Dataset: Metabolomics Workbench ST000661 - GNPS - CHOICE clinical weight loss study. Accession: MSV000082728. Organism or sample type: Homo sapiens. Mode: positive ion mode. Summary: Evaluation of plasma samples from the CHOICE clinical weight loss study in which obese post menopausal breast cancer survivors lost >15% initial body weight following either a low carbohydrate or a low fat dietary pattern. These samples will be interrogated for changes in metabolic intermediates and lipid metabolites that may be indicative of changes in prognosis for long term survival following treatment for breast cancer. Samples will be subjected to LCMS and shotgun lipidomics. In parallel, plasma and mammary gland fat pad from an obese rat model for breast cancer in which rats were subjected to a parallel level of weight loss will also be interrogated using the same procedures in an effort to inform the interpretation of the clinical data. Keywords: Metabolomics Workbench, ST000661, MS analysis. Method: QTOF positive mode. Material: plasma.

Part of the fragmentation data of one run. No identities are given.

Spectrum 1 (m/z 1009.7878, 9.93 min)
59.065 (3), 621.483 (5), 647.501 (3), 669.484 (2), 851.701 (5), 924.715 (37), 949.554 (2), 949.724 (86), 949.799 (2), 951.735 (24), 1006.488 (4), 1009.799 (100)

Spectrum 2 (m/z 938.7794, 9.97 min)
203.176 (1), 262.249 (2), 341.306 (3), 593.510 (2), 603.538 (5), 617.512 (5), 617.540 (1), 623.496 (4), 623.528 (1), 625.484 (1), 625.516 (7), 627.534 (49), 651.514 (1), 783.608 (2), 903.759 (3), 920.817 (2), 921.750 (16), 938.773 (100)

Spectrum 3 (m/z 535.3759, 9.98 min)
131.091 (6), 133.102 (2), 145.100 (15), 161.130 (4), 163.145 (2), 169.082 (2), 195.035 (23), 197.080 (46), 221.135 (2), 317.174 (7), 439.275 (3), 535.380 (100)

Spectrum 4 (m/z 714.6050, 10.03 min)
135.120 (5), 147.118 (7), 175.148 (3), 179.204 (3), 215.181 (6), 243.216 (4), 259.244 (6), 367.340 (9), 369.351 (100), 369.403 (5), 385.347 (5), 714.601 (55)

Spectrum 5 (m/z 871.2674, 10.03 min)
261.222 (8), 263.237 (3), 313.273 (3), 337.274 (4), 571.472 (14), 573.487 (100), 574.492 (3), 575.502 (95), 577.518 (3), 597.487 (81), 598.492 (2), 599.502 (36), 601.520 (6), 835.710 (5), 853.726 (53), 854.719 (3)

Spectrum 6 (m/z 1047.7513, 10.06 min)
116.970 (8), 195.036 (93), 901.716 (13), 1047.749 (100)

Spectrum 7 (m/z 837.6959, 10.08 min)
237.227 (1), 239.242 (1), 519.815 (1), 521.457 (14), 521.491 (1), 523.474 (5), 547.474 (15), 549.490 (11), 573.492 (1), 575.503 (11), 577.523 (3), 581.440 (1), 597.484 (1), 603.522 (2), 603.548 (3), 778.603 (2), 835.009 (1), 837.688 (100)

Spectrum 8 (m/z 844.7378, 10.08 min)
269.224 (1), 287.235 (2), 313.274 (2), 523.468 (21), 545.453 (8), 547.468 (4), 549.486 (3), 551.501 (5), 571.468 (16), 573.484 (4), 575.500 (8), 577.515 (27), 599.499 (4), 601.515 (3), 603.532 (7), 809.695 (1), 827.708 (6), 844.734 (100)

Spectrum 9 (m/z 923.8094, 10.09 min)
312.239 (6), 575.501 (16), 576.504 (67), 577.509 (100), 578.510 (66), 599.502 (19), 600.505 (32), 601.514 (6), 602.517 (11), 623.497 (8), 624.503 (22), 625.513 (46), 626.518 (69), 648.506 (10), 649.507 (24), 650.509 (24), 888.745 (6), 906.754 (87)

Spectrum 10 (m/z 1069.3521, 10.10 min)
221.088 (3), 265.257 (2), 293.222 (3), 311.234 (3), 337.271 (9), 339.291 (4), 369.120 (3), 599.492 (2), 599.509 (9), 601.518 (100), 603.531 (3), 625.513 (9), 647.497 (40), 649.515 (32), 875.005 (3), 929.760 (2), 946.804 (6), 1069.349 (18)

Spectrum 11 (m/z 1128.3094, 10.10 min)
207.032 (3), 221.088 (4), 281.052 (6), 295.103 (3), 295.130 (1), 341.015 (2), 355.068 (10), 369.117 (1), 429.093 (15), 503.098 (7), 577.134 (5), 1111.275 (6), 1128.313 (100)

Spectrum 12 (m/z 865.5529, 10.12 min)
197.079 (2), 473.510 (2), 491.510 (2), 491.529 (3), 551.500 (5), 552.509 (7), 559.467 (2), 561.491 (5), 563.500 (3), 577.514 (2), 578.522 (5), 578.554 (2), 585.487 (3), 587.474 (2), 601.517 (4), 601.537 (2), 862.783 (2), 865.549 (100)
